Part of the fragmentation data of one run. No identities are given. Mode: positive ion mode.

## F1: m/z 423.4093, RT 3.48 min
mz;Intensity
175.0220;386
271.1159;303
329.1838;422
333.0219;435
338.1162;314
343.1159;319
390.2817;349
404.0815;345
406.1752;1000
406.9646;752

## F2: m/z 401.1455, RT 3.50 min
mz;Intensity
133.0329;863
145.0331;376
188.9774;282
251.1248;218
263.9199;194
313.1691;511
357.1945;401
358.2452;377
383.1508;1000
384.1695;657

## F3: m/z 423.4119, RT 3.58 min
mz;Intensity
208.0532;284
264.0376;344
292.9016;340
364.0534;411
379.1281;834
380.0400;325
404.0060;1000
405.0027;692
406.1783;407
407.1005;872

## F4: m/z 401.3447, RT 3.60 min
mz;Intensity
133.1148;825
195.1369;486
215.0421;438
221.0749;563
239.0533;459
251.0815;630
313.2028;734
382.0357;550
383.2057;1000
384.0552;598

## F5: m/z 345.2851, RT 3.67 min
mz;Intensity
169.0227;145
170.0414;21
313.0719;1000
314.0605;180
327.0995;62
328.1137;25

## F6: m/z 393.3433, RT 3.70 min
mz;Intensity
216.0322;315
217.0896;47
267.1645;57
300.0616;1000
301.0695;287
343.0424;99
344.0493;45
361.0714;153
375.1005;414
376.0574;148

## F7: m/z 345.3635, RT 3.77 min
mz;Intensity
169.0479;108
313.0776;1000
314.0684;152
326.9270;62
327.1369;63
328.0991;36

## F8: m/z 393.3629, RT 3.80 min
mz;Intensity
216.0872;417
278.1438;269
300.0311;1000
301.0850;212
343.0759;167
360.9940;353
375.0820;883
376.1667;172
377.1783;183
389.7372;147

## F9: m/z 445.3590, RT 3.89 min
mz;Intensity
133.0673;1000
145.0256;393
189.0146;463
215.1084;381
239.1199;343
251.0492;429
295.0657;512
339.1339;355
357.1654;910
401.1906;720

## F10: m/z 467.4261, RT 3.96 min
mz;Intensity
312.9593;365
317.0270;314
370.0721;298
422.0941;342
423.1837;1000
432.2017;301
448.2346;593
449.3104;541
451.0851;485
452.2957;270

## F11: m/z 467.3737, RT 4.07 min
mz;Intensity
249.0373;476
334.0623;571
336.1470;325
407.8357;481
421.0643;402
423.1672;333
448.0483;717
449.1349;1000
450.0456;797
450.2307;595

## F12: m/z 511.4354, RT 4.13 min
mz;Intensity
283.9908;167
405.0750;161
423.1727;171
429.4295;159
449.1442;203
467.2273;1000
470.8343;218
492.1600;233
493.2023;234
494.1197;295

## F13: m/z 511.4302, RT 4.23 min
mz;Intensity
379.0531;376
442.0531;315
447.9250;340
450.0681;639
464.0210;342
467.2121;572
492.0619;619
492.2001;284
493.2318;1000
499.8888;305

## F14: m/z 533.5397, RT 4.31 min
mz;Intensity
177.0988;875
189.0921;417
239.1088;1000
283.1363;904
295.1998;385
327.1063;273
339.1258;690
445.2160;480
489.2741;762
515.2173;430

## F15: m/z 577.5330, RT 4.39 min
mz;Intensity
177.0095;708
189.0818;514
239.0205;698
259.0988;531
283.0722;338
427.2005;438
445.2047;438
489.2257;1000
533.2251;796
559.3300;376

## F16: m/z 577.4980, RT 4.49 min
mz;Intensity
177.0930;699
221.0063;815
283.1560;658
295.0516;450
339.1626;542
445.2666;396
489.2108;504
533.2538;643
559.1965;1000
561.1395;716

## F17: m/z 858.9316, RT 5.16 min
mz;Intensity
794.7562;266
796.1236;203
813.2337;181
820.6888;192
838.8970;195
839.1976;226
840.0657;197
840.8395;205
841.0421;311
841.3793;1000

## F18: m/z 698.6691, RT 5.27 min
mz;Intensity
307.9127;177
468.0135;172
635.1860;240
679.2160;584
679.8492;1000
680.2633;635
680.9441;415
681.7850;627
682.2937;350
683.3771;150

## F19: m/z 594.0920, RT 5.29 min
mz;Intensity
414.3830;45
432.3243;445
433.3320;73
533.3024;43
535.0428;34
574.2902;169
575.2933;104
576.1746;45
577.2339;1000
578.2240;217

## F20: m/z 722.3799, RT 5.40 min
mz;Intensity
412.3269;147
414.3304;383
415.3019;99
574.3330;197
575.2377;127
576.3461;1000
577.3263;322
704.3740;245
705.4142;76
720.3864;542

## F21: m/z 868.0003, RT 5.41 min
mz;Intensity
412.2903;310
413.3346;97
414.3400;114
720.4193;708
721.4122;446
722.4062;919
723.3922;244
850.4533;263
851.4430;132
866.4585;1000

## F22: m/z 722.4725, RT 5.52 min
mz;Intensity
396.3343;27
398.3180;35
412.2955;24
414.3176;391
415.3435;91
576.3251;1000
577.3109;244
578.3661;62
704.3555;84
720.3892;112

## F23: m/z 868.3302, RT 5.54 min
mz;Intensity
378.3298;40
414.3337;245
415.3147;58
576.3522;48
722.4584;1000
723.3881;427
724.3857;123
850.4426;55
851.3931;42
866.4730;80

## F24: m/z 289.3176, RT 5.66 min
mz;Intensity
175.0526;197
190.8969;206
215.0513;685
233.0736;442
244.9828;385
247.0497;392
257.0144;1000
259.1493;492
271.0829;455
272.0452;297

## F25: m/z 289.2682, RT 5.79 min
mz;Intensity
142.1156;238
201.1155;226
214.9752;356
229.0219;256
243.1496;209
253.1111;485
257.0563;340
269.1070;815
270.1198;422
271.1378;1000

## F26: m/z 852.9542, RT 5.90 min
mz;Intensity
366.2976;21
380.3555;35
398.2960;205
399.3445;94
560.3903;21
561.3190;25
706.4333;1000
707.3915;465
708.4313;69

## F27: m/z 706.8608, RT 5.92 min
mz;Intensity
380.3257;100
381.2896;33
398.3305;431
399.2889;149
547.3032;23
560.3170;1000
561.3203;336
562.3052;84

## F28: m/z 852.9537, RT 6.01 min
mz;Intensity
366.2906;20
380.3365;36
398.3672;246
399.3216;57
560.4241;42
561.3224;28
706.4449;1000
707.3779;461
708.3679;130

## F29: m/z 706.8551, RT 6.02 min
mz;Intensity
380.2684;89
398.3152;387
399.3263;141
400.3143;42
560.3141;1000
561.3272;359
562.3367;35

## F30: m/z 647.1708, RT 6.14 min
mz;Intensity
291.0953;140
335.1403;1000
336.1178;156
361.1439;72
377.1811;111
379.1547;230
575.0400;179
628.1572;136
629.2077;84
630.2634;82

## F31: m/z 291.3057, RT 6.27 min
mz;Intensity
148.9864;370
207.1395;644
210.9905;400
213.1030;476
259.1196;531
261.0552;1000
263.0659;337
271.0540;745
272.0862;464
273.0912;672

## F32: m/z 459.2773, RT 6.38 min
mz;Intensity
331.2470;696
332.1791;234
403.1980;213
405.2396;288
421.2380;462
423.2621;441
439.2167;1000
440.2509;279
441.2385;969
442.2808;202

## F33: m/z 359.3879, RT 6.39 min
mz;Intensity
215.0559;301
299.0868;148
307.1023;153
309.0881;94
325.1219;227
327.0975;1000
328.0886;177
331.1075;997
332.0528;187
339.1132;96

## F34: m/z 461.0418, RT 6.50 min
mz;Intensity
193.1028;227
247.1645;691
303.2278;1000
315.1883;625
331.2182;535
333.2308;289
423.2141;389
441.2619;804
442.2346;216
443.1891;183

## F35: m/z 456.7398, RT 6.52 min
mz;Intensity
281.1716;134
396.3009;576
397.2991;144
403.2916;231
419.2154;289
421.1973;752
437.2027;1000
438.1920;351
439.2159;803
440.1546;162

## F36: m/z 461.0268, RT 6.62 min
mz;Intensity
331.2255;179
405.2572;182
423.2624;396
424.2527;142
425.2466;188
441.2451;1000
442.2608;347
443.2870;419
444.2872;152
445.1924;156

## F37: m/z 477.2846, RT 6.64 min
mz;Intensity
189.0291;124
301.1683;148
313.1841;110
331.2131;192
349.2000;1000
350.2010;186
457.2538;211
458.2379;87
459.2505;233
461.1414;86

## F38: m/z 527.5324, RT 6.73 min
mz;Intensity
273.0879;69
353.1642;165
355.1412;340
356.1074;74
367.1540;223
439.1967;150
457.1918;673
458.1949;128
509.2650;1000
510.2606;232

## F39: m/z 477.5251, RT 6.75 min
mz;Intensity
189.0527;160
191.0628;136
301.1844;129
313.1469;134
331.1640;199
349.1905;1000
350.1817;211
441.2400;88
458.2610;127
459.2665;112

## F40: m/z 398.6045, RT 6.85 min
mz;Intensity
126.0887;332
128.0707;337
157.0931;947
197.1094;410
253.1122;718
265.1469;625
327.1337;1000
328.2020;779
380.2282;435
383.2480;505

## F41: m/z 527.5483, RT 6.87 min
mz;Intensity
307.2207;176
353.1626;236
355.1228;353
367.1793;231
439.2108;172
457.2033;740
508.2169;300
509.2506;1000
510.2274;638
511.1720;436

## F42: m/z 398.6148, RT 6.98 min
mz;Intensity
126.1203;856
142.0928;444
157.0860;409
253.1173;452
327.3071;419
362.1737;445
379.1558;801
380.1624;613
381.1888;1000
382.2270;879

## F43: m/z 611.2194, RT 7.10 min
mz;Intensity
307.0884;225
317.1111;1000
318.1445;234
361.1095;213
551.2058;166
584.3080;269
592.2187;407
593.2512;361
594.0879;313
594.3175;208

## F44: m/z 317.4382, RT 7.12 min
mz;Intensity
157.0299;500
163.1467;449
214.9211;1000
247.1475;590
258.1210;466
289.2428;588
298.1329;950
299.2569;816
300.0645;696
302.8970;565

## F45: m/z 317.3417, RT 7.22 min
mz;Intensity
187.1155;106
200.0537;122
215.0007;653
229.0649;90
257.0585;131
263.1154;112
276.0412;180
285.0553;1000
289.1005;198
290.2093;163

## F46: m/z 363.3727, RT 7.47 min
mz;Intensity
248.1461;72
249.0343;319
255.1155;92
284.1170;81
287.2755;66
305.0995;674
306.1030;172
319.1133;1000
320.0847;259
347.0844;68

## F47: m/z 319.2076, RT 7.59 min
mz;Intensity
188.9919;55
269.0889;226
282.1486;100
287.0732;247
287.9907;51
289.0939;1000
290.1525;135
291.0532;78
298.7096;69
305.0531;61

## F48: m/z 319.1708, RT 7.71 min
mz;Intensity
199.0330;191
247.1155;954
257.1463;709
261.1230;245
269.1066;267
287.1557;661
289.1152;1000
299.1700;752
300.1660;309
301.1031;421

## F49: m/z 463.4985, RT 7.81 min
mz;Intensity
191.0714;426
193.0509;277
195.0993;288
299.1534;281
317.2106;882
335.1498;436
443.2695;310
444.2353;542
445.2451;1000
446.2742;281

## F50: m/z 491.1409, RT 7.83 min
mz;Intensity
329.1341;462
401.1494;501
453.2638;383
454.2426;348
455.2290;310
457.2176;292
471.2727;777
472.1660;450
473.1459;1000
474.2149;546

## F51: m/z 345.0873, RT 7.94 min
mz;Intensity
136.9888;156
190.9868;120
199.0845;777
231.0003;616
240.1850;1000
241.1972;214
253.1408;145
295.0267;121
313.1273;406
327.1593;189

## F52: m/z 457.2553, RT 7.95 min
mz;Intensity
402.1939;132
403.2226;121
419.2290;133
420.2409;164
421.2249;359
422.2377;130
437.2216;353
438.2098;495
439.2354;1000
440.2518;271

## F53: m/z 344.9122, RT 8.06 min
mz;Intensity
199.0016;250
215.0840;429
229.0537;362
231.0165;318
240.2016;1000
247.0763;467
311.0855;615
315.0559;265
325.1653;271
327.1548;174

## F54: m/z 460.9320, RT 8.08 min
mz;Intensity
221.1174;248
315.2004;517
331.2008;220
333.2087;520
423.2148;283
425.2155;111
441.2141;1000
442.2890;289
443.2618;248
445.2275;138

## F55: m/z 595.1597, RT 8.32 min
mz;Intensity
273.0758;189
274.0923;28
343.0885;42
345.1498;1000
346.1423;174

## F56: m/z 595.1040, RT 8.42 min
mz;Intensity
273.0541;194
274.0706;25
343.1157;82
344.1967;58
345.1422;1000
346.1545;158

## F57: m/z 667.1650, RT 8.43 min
mz;Intensity
343.1237;429
344.1375;119
345.1389;1000
346.1637;180
347.2062;20

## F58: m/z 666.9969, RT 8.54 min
mz;Intensity
343.1448;473
344.0848;63
344.2534;26
345.1350;1000
346.1548;142
347.1536;37
647.1194;21

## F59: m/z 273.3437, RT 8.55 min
mz;Intensity
174.9642;170
199.0168;472
202.9746;128
211.0516;448
212.1090;156
213.0096;163
231.1254;214
241.0007;122
253.1430;1000
254.1409;333

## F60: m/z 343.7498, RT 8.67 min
mz;Intensity
130.9943;103
154.0739;75
173.8344;62
199.0089;1000
200.0694;205
231.0655;716
273.0946;78
311.1339;354
312.0578;61
315.0874;187

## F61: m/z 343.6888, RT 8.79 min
mz;Intensity
153.0586;135
186.2101;264
199.0181;945
230.0501;116
231.0388;1000
232.0719;100
273.0073;238
311.0725;548
312.0542;113
315.1797;171

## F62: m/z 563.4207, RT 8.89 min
mz;Intensity
313.0806;144
465.2104;131
491.1444;200
492.1365;63
519.2051;1000
520.2078;287
521.2853;48
544.2401;65
545.2872;74
546.2130;47

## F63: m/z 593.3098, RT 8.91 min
mz;Intensity
273.0805;207
343.1164;1000
344.1211;139
411.2669;29
546.0804;22
551.0737;26
574.2615;49
575.1181;47
576.2235;31
577.2202;204

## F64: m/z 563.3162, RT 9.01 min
mz;Intensity
345.1384;229
465.1507;214
491.1718;491
519.1896;1000
520.1614;334
531.1541;276
544.1924;334
545.3217;383
546.3073;247
547.2753;257

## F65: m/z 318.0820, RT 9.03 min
mz;Intensity
120.0249;52
134.9830;53
151.0963;47
265.1339;96
270.3096;71
282.2574;912
283.2180;126
300.2648;1000
301.0825;69
301.3280;156

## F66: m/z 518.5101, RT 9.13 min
mz;Intensity
184.0511;959
185.1011;64
500.2997;1000
501.3136;316
502.3734;44

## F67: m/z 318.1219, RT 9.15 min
mz;Intensity
219.2448;193
243.0692;204
247.1753;195
257.1510;295
282.2548;529
287.0611;280
298.0775;209
299.1428;562
300.2205;1000
301.0992;226

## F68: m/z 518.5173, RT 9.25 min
mz;Intensity
184.0722;178
184.9855;23
500.2960;1000
501.2405;212
502.2575;40

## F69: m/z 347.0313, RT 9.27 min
mz;Intensity
216.0218;404
216.9485;998
238.0226;496
249.0844;624
273.0473;632
300.3658;372
303.0727;371
310.1469;559
315.1232;1000
329.2440;919

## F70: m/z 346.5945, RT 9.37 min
mz;Intensity
205.0052;406
248.0700;1000
249.0511;346
265.0844;374
287.1030;464
301.0958;556
313.1256;604
314.0673;500
317.1934;868
329.1823;633

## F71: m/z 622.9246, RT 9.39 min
mz;Intensity
299.0964;616
301.0909;1000
333.0682;200
345.1654;645
373.1826;184
467.2114;361
603.1948;332
604.2795;388
605.2057;183
606.2357;343

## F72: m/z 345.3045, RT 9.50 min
mz;Intensity
198.9686;127
205.0050;431
248.0548;1000
249.1522;385
256.0486;226
259.0786;359
301.1100;199
312.9856;122
314.1080;126
317.0896;159

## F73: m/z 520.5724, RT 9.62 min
mz;Intensity
184.0558;1000
185.0421;84
428.4289;22
502.2550;871
503.3517;311
504.2659;23

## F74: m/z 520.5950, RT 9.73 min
mz;Intensity
184.0480;650
185.0775;27
502.3004;1000
503.2659;244
504.3401;34

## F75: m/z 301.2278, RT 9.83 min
mz;Intensity
131.0816;123
191.0451;131
199.0126;825
200.1097;142
213.0358;115
231.0737;1000
239.1802;112
281.2335;101
282.1782;88
283.1365;115

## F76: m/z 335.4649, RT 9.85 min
mz;Intensity
149.9308;193
194.9747;1000
222.1435;448
235.0221;193
236.0584;197
236.9279;188
237.9908;364
274.1005;534
307.0224;375
325.9285;182

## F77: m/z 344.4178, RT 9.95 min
mz;Intensity
100.0803;25
102.1251;370
118.0951;38
120.0934;970
128.8967;27
282.3074;51
299.2950;30
300.2948;1000
301.2721;195
324.3351;30

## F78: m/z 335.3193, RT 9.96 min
mz;Intensity
174.9926;285
194.9082;422
225.0074;386
233.0552;459
236.9599;649
248.9727;351
279.0180;487
315.1484;1000
316.2325;594
331.1391;414

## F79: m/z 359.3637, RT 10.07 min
mz;Intensity
191.0699;32
199.0247;309
200.0732;43
229.8770;28
230.1422;40
231.0326;284
273.0659;163
295.0968;149
327.1263;1000
328.1531;121

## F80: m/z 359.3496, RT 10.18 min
mz;Intensity
131.0982;46
198.9861;282
199.9580;59
231.0766;274
232.0711;43
273.0298;139
295.0901;113
327.1243;1000
328.0941;185
341.2316;58

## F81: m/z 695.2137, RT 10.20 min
mz;Intensity
327.1047;86
359.1895;1000
360.1678;159
401.1923;110
439.1935;116
663.1794;81
675.3236;192
677.2883;199
678.4349;175
693.3774;160

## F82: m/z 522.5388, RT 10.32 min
mz;Intensity
184.0358;1000
185.0523;83
246.1467;29
273.0635;23
421.1797;41
434.2501;23
458.1468;25
504.3076;611
505.3528;184
506.2476;48

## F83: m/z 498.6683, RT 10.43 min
mz;Intensity
236.1362;102
480.3707;1000
481.3253;292
482.3519;58

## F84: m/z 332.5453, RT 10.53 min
mz;Intensity
240.2388;1000
241.2930;128
321.6781;23

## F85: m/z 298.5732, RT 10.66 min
mz;Intensity
194.9896;40
261.0838;308
262.0841;114
271.1477;132
279.2422;1000

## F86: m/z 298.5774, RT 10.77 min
mz;Intensity
183.0980;983
184.1404;86
223.2211;22
243.2504;38
251.2093;84
261.1974;157
262.1626;24
279.2028;1000
280.1204;121

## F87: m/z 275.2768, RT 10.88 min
mz;Intensity
109.1152;69
173.0887;92
174.9146;83
177.0488;1000
189.0437;105
215.0935;75
216.0221;71
221.0995;95
247.0849;219
257.1256;892

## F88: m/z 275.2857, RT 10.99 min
mz;Intensity
107.1084;69
135.0389;105
159.1172;79
173.1250;80
175.0007;86
177.0844;1000
189.1242;95
215.0417;129
247.0788;234
257.1287;978

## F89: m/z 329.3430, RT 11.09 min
mz;Intensity
131.0732;98
191.1147;99
199.0240;1000
200.0118;34
213.0467;52
230.0595;97
231.0444;812
232.1374;158
297.1427;100
312.2483;41

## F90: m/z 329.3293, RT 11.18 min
mz;Intensity
131.0085;144
163.0975;41
190.9602;96
199.0234;1000
200.0252;98
217.9247;66
230.0459;60
231.0383;636
232.0273;84
301.1663;47

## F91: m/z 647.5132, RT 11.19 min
mz;Intensity
327.1469;297
343.1336;180
395.2535;109
407.1438;134
439.1541;1000
440.1947;263
574.2769;111
584.1517;125
615.1550;200
619.2374;152

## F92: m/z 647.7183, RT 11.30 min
mz;Intensity
327.1132;168
341.2271;875
342.2538;184
343.1705;171
395.2078;146
423.1382;156
425.2254;151
439.1948;1000
615.1929;234
629.2098;157

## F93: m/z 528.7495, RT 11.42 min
mz;Intensity
171.1065;47
255.1133;45
272.1338;38
273.0761;61
429.1393;39
509.1541;47
509.3338;35
510.3681;1000
511.3158;474
512.3696;154

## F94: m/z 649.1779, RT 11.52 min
mz;Intensity
327.1425;105
425.2183;735
426.1677;130
439.1985;137
441.1943;1000
442.2019;181
443.2383;158
457.2139;85
459.2165;127
617.2426;189

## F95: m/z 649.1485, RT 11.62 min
mz;Intensity
341.1142;217
343.1462;141
425.2399;507
439.2059;1000
440.2053;177
441.2328;409
457.1289;266
615.2070;583
616.2095;212
619.2513;352

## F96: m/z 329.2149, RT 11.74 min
mz;Intensity
131.0993;241
187.1955;114
191.1023;167
199.0305;1000
200.0798;68
230.0296;64
231.0606;979
232.0213;67
258.0468;77
297.1157;86

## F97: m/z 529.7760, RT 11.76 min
mz;Intensity
171.1011;99
255.0970;192
273.1334;135
467.2463;271
471.2021;115
497.1463;82
499.2125;101
510.4045;288
511.3643;1000
512.3251;397

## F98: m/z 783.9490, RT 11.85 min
mz;Intensity
395.2062;473
411.2191;363
483.2083;261
581.3572;691
582.3260;281
597.2891;564
598.3198;174
669.3494;1000
670.3130;260
765.4507;169

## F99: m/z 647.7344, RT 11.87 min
mz;Intensity
395.1319;97
425.2107;542
439.1811;1000
440.1677;183
441.1970;269
457.2090;154
459.2303;94
553.1843;197
615.2134;315
617.2462;141

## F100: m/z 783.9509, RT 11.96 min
mz;Intensity
395.2145;425
478.2155;271
574.2182;808
581.3097;589
597.3456;331
598.3289;231
669.3265;1000
764.4506;299
765.4369;643
766.5002;304

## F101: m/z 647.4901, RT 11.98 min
mz;Intensity
231.0642;84
407.1694;89
439.1916;1000
440.2003;242
441.2096;119
457.1893;102
615.2406;279
616.2225;92
617.1931;69
619.2262;91

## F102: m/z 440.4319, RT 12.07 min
mz;Intensity
154.0360;62
172.0563;109
225.1323;153
226.0423;60
227.1553;181
251.1595;164
404.1853;197
405.1731;72
422.2282;1000
423.2461;312

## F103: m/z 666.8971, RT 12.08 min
mz;Intensity
440.2021;72
441.1898;162
443.2264;1000
444.2489;141
457.1409;203
459.1698;289
477.1894;88
515.2335;116
633.1870;168
635.2036;109

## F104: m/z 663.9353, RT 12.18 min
mz;Intensity
381.1990;904
439.1816;1000
440.1584;316
441.1793;323
455.1984;669
457.1624;305
511.1502;418
631.1837;958
635.2357;591
636.2646;265

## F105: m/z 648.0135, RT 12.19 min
mz;Intensity
439.1878;1000
440.1422;217
441.2396;646
459.2081;115
465.1364;859
533.1628;144
573.2308;149
599.2083;150
615.2395;165
617.2520;780

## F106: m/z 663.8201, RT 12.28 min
mz;Intensity
313.0866;161
381.1825;253
407.1560;130
439.2060;1000
440.1965;190
455.1457;268
511.1874;259
631.2509;520
632.2238;173
635.2059;178

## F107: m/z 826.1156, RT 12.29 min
mz;Intensity
377.1951;155
437.2857;346
525.2333;144
623.3054;646
624.3240;207
639.3088;353
711.3600;1000
712.3555;270
765.4345;217
807.4244;143

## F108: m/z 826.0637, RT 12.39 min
mz;Intensity
377.2281;237
437.2778;522
525.2305;209
581.3488;194
623.3423;784
639.3486;393
641.3367;429
711.3384;1000
712.3413;342
765.4824;307

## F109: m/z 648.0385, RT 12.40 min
mz;Intensity
439.1840;1000
440.1982;246
441.1812;491
442.1673;61
457.2048;122
614.0959;64
614.3037;53
615.2430;199
617.2075;139
619.2523;71

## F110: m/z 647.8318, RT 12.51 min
mz;Intensity
231.0257;34
285.0881;30
407.1104;33
439.1824;1000
440.1965;195
441.1776;211
457.1429;93
615.2576;211
616.2334;104
617.2769;126

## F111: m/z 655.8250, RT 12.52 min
mz;Intensity
251.1271;74
375.2529;1000
376.2540;165
377.3521;293
393.2672;397
394.2575;84
598.3254;122
636.4163;124
638.4553;522
639.3149;119

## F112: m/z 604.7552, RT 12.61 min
mz;Intensity
199.0308;67
231.0748;72
395.1488;1000
396.1639;229
397.1548;713
398.1907;107
413.1871;220
415.2191;82
571.2053;183
573.2102;180

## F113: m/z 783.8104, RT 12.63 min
mz;Intensity
369.2386;258
377.2166;296
437.2686;597
438.2708;180
537.3734;185
597.3267;1000
598.3090;281
623.3411;611
624.3411;216
723.4458;541

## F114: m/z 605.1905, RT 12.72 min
mz;Intensity
231.0588;54
299.1451;51
353.1832;60
365.1207;80
397.1722;1000
398.1377;153
415.1997;151
573.1851;200
574.2012;51
577.2261;51

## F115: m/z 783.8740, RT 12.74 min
mz;Intensity
369.2116;284
377.1728;266
437.2687;770
438.2777;140
537.2565;165
597.3287;1000
598.3097;297
623.2697;727
723.4393;510
724.4306;165

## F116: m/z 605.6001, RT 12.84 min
mz;Intensity
353.1976;120
365.1676;88
397.1656;1000
398.2013;260
415.2350;226
560.4222;210
561.3859;125
573.2358;209
574.2516;67
579.3163;79

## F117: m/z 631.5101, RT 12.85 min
mz;Intensity
231.0980;46
327.1074;121
391.1796;76
423.1734;1000
424.2072;235
441.2169;227
442.1811;62
455.1776;66
599.2263;325
600.1611;90

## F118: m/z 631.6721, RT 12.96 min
mz;Intensity
199.0473;61
391.1553;61
423.2156;1000
424.2083;243
441.1617;391
442.1760;78
455.1742;100
599.2272;368
600.1953;119
603.2514;58

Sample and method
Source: Fungi
Instrument: amaZon X
Preparation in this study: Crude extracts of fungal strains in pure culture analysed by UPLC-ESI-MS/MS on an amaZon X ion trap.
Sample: material: crude extract of pure fungal culture; method: UPLC-ESI-MS/MS, amaZon X; setting: root endosphere isolate
Dataset: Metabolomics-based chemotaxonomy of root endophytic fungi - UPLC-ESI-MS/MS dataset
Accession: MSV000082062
